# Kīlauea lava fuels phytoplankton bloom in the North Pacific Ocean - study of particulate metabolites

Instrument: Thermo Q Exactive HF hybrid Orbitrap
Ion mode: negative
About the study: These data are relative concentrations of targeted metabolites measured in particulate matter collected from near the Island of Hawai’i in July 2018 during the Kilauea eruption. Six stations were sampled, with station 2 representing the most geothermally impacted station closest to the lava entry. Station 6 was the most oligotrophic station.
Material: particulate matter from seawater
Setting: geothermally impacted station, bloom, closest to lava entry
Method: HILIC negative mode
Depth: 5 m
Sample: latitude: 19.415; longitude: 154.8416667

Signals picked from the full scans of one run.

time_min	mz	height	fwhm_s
17.39	114.9331	4.3e5	15
17.40	116.9275	8.5e6	15
17.40	194.9055	1.1e6	15
17.40	117.9277	1.0e6	15
17.45	99.9247	5.3e5	16
17.46	106.0400	1.2e6	5
17.46	83.0239	4.5e5	6
17.48	132.9834	1.4e6	6
17.53	94.9795	1.4e6	41
17.62	107.0353	4.8e5	16
17.67	62.9961	4.4e6	317
17.67	60.9832	5.8e5	14
17.71	114.9353	4.2e5	72
17.73	60.9829	5.9e5	5
17.77	112.9362	6.4e5	11
17.79	106.0400	7.3e5	6
17.80	60.9828	5.6e5	5
17.82	61.1146	4.2e5	11
17.82	60.8694	4.1e5	4
17.96	60.9831	7.0e5	10
18.03	106.0400	1.3e6	4
18.03	107.0353	6.3e5	5
18.08	132.9834	1.5e6	42
18.10	61.0010	5.7e5	17
18.16	60.9835	5.4e5	6
18.19	106.0400	1.0e6	4
18.19	102.9876	8.9e5	144
18.19	83.0240	4.1e5	4
18.27	60.9829	6.5e5	17
18.33	76.9902	1.0e6	70
18.34	107.0352	5.8e5	7
18.34	109.0397	4.9e5	6
18.39	60.8695	3.9e5	14
18.40	132.9834	1.5e6	35
18.40	60.9830	6.2e5	14
18.51	106.0400	1.3e6	4
18.51	107.0353	6.7e5	11
18.59	94.9795	1.3e6	50
18.63	106.0400	1.6e6	6
18.71	60.9830	6.5e5	10
18.76	133.9842	4.8e5	173
18.82	106.0400	9.6e5	5
18.83	116.9275	9.7e5	59
18.93	238.8919	9.3e5	11
19.00	132.9834	1.5e6	25
19.03	106.0400	8.8e5	5
19.03	107.0353	5.0e5	4
19.06	114.9352	4.2e5	30
19.10	94.9795	1.1e6	14
19.13	61.1147	4.6e5	24
19.14	102.9876	9.9e5	55
19.20	60.8695	4.4e5	6
19.27	60.9832	6.5e5	18
19.28	206.9523	3.9e5	294
19.31	90.9702	4.1e6	380
19.37	94.9795	1.2e6	24
19.37	60.9831	6.3e5	14
19.40	106.0400	9.4e5	4
19.40	107.0352	4.1e5	5
19.42	114.9352	4.1e5	21
19.48	60.8695	4.0e5	6
19.50	132.9834	1.6e6	41
19.50	106.0400	8.7e5	5
19.50	107.0353	3.9e5	6
19.54	134.9810	4.8e5	222
19.59	60.9830	5.5e5	6
19.60	106.0400	1.2e6	4
19.60	107.0352	6.9e5	4
19.60	96.9590	5.7e5	64
19.68	60.9831	6.2e5	17
19.73	114.9352	4.5e5	16
19.79	60.0080	1.2e6	161
19.83	80.9640	5.9e5	30
19.85	106.0400	1.7e6	6
19.85	102.9876	9.4e5	50
19.85	109.0397	6.4e5	6
19.85	83.0240	6.3e5	6
19.94	94.9795	1.2e6	16
19.94	116.9275	7.6e5	107
20.00	60.9831	6.7e5	22
20.02	114.9352	3.9e5	14
20.05	76.9902	1.1e6	181
20.10	62.9961	4.6e6	187
20.10	102.9876	9.7e5	6
20.11	114.9351	4.2e5	4
20.19	94.9795	1.1e6	6
20.27	133.9842	4.7e5	76
20.28	132.9834	1.6e6	29
20.28	102.9876	8.4e5	10
20.30	114.9352	3.9e5	10
20.33	107.0352	4.8e5	6
20.37	60.8695	4.1e5	8
20.42	94.9795	1.2e6	16
20.43	102.9876	9.9e5	12
20.43	60.9831	6.1e5	15
20.54	102.9876	1.1e6	58
20.56	106.0400	1.3e6	4
20.56	107.0353	6.9e5	4
20.56	109.0397	5.0e5	4
20.56	83.0240	4.7e5	5
